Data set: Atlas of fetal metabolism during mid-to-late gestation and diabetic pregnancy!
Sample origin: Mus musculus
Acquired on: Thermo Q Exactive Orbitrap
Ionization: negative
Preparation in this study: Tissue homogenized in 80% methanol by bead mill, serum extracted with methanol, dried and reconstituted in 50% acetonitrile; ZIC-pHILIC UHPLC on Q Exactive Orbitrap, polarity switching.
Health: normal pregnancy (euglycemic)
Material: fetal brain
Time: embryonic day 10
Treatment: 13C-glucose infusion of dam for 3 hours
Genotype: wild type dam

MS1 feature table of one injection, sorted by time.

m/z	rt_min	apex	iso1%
247.1796	23.02	3.1e4	-
105.9339	23.02	2.4e4	-
160.0746	23.02	2.1e4	-
133.0637	23.02	2.0e4	-
94.9685	23.02	1.9e4	-
308.0552	23.02	1.8e4	-
236.1637	23.02	1.6e4	-
278.1852	23.02	1.6e4	-
195.1007	23.02	1.3e4	-
176.8412	23.02	1.2e4	-
336.3247	23.02	1.2e4	-
313.9286	23.02	1.1e4	-
234.1480	23.02	1.0e4	-
191.0175	23.07	6.0e4	20
114.9342	23.07	4.9e4	-
235.9515	23.07	4.5e4	-
248.9712	23.07	4.2e4	-
205.1576	23.07	4.1e4	-
411.0866	23.07	3.3e4	-
233.1890	23.07	2.8e4	-
123.9000	23.07	2.8e4	-
343.0606	23.07	2.5e4	-
116.9324	23.07	2.3e4	-
184.9505	23.07	2.1e4	-
158.9095	23.07	2.1e4	-
160.9094	23.07	2.0e4	-
398.8696	23.07	1.1e4	-
219.1380	23.07	1.1e4	-
182.9293	23.13	3.8e4	-
163.1106	23.13	3.1e4	-
167.1168	23.13	2.6e4	-
120.0434	23.19	2.7e4	-
183.0279	23.19	2.0e4	-
94.9686	23.19	1.9e4	-
393.9536	23.19	1.1e4	-
96.9829	23.25	1.7e4	-
167.0515	23.25	1.6e4	-
224.9284	23.25	1.5e4	-
290.9001	23.25	1.1e4	-
184.9850	23.36	2.4e4	-
200.9097	23.36	1.3e4	-
166.0740	23.42	1.7e4	-
126.9029	23.42	1.2e4	-
306.0010	23.42	1.0e4	-
184.9432	23.42	1.0e4	-
182.9807	23.48	2.6e4	-
124.0053	23.48	1.8e4	-
335.8994	23.48	1.2e4	-
209.0281	23.48	1.1e4	-
182.9763	23.54	2.5e4	-
237.1323	23.54	1.4e4	-
184.9359	23.60	6.6e4	-
182.9863	23.66	7.6e4	-
186.9314	23.66	2.5e4	-
336.8959	23.72	3.9e4	30
358.8777	23.72	1.8e4	-
109.9399	23.72	1.4e4	-
140.0097	23.72	1.2e4	-
94.9825	23.72	1.1e4	-
133.0122	23.72	1.0e4	-
182.9533	23.78	6.6e4	-
167.0515	23.78	1.9e4	-
398.0179	23.78	1.6e4	-
306.0741	23.78	1.6e4	-
136.9402	23.78	1.1e4	-
94.9755	23.78	1.1e4	-
396.0226	23.84	4.0e4	-
257.9226	23.84	2.2e4	-
374.0409	23.84	1.4e4	-
379.9059	23.84	1.1e4	-
141.9356	23.96	1.3e4	-
258.9190	24.02	8.4e4	-
139.9360	24.02	4.6e4	-
79.9551	24.02	2.5e4	-
242.9591	24.02	2.2e4	-
440.8689	24.08	1.3e4	-
77.0126	24.08	1.2e4	-
278.9263	24.08	1.0e4	-
182.9785	24.14	3.7e4	-
182.9439	24.14	3.1e4	-
380.9026	24.14	2.4e4	-
166.0639	24.26	2.0e4	-
166.0273	24.26	1.9e4	-
79.9551	24.44	2.3e4	-
302.9256	24.44	2.0e4	-
187.1316	24.44	1.1e4	-
182.9890	24.50	7.6e4	-
182.9537	24.50	6.8e4	-
301.9292	24.50	1.0e4	-
182.9342	24.57	8.6e4	-
184.9310	24.57	3.0e4	-
166.0286	24.57	2.6e4	-
248.5796	24.57	1.3e4	-
94.9686	24.62	1.5e4	-
288.1195	24.62	1.2e4	-
241.9629	24.75	1.3e4	-
182.9979	24.81	1.3e4	-
182.9903	24.87	8.0e4	-
275.9330	24.87	2.2e4	-
184.9673	24.87	1.5e4	-
